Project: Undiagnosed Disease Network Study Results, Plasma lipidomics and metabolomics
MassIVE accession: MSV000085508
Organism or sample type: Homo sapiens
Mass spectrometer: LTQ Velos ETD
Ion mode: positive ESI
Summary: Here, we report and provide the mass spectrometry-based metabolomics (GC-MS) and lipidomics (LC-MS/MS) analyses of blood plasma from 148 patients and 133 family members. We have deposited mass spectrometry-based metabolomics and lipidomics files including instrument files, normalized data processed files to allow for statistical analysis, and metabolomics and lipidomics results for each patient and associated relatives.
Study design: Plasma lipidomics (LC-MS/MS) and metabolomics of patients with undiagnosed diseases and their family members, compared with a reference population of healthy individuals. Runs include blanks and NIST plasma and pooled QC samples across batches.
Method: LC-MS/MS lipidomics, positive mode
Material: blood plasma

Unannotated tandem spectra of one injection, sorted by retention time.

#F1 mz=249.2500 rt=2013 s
118.134 (266), 132.135 (999), 189.155 (30), 231.170 (101)

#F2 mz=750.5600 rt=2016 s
479.383 (112), 519.564 (85), 562.375 (136), 592.401 (92), 604.451 (113), 620.510 (162), 662.491 (196), 663.545 (117), 665.180 (291), 675.713 (99), 676.516 (104), 678.454 (93), 690.219 (614), 691.433 (177), 692.363 (241), 693.269 (124), 713.902 (117), 714.570 (138), 715.524 (224), 731.734 (351), 732.674 (999), 733.570 (374)

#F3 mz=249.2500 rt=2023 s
132.143 (999), 231.199 (104)

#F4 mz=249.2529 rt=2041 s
118.137 (295), 132.105 (999), 231.153 (108)
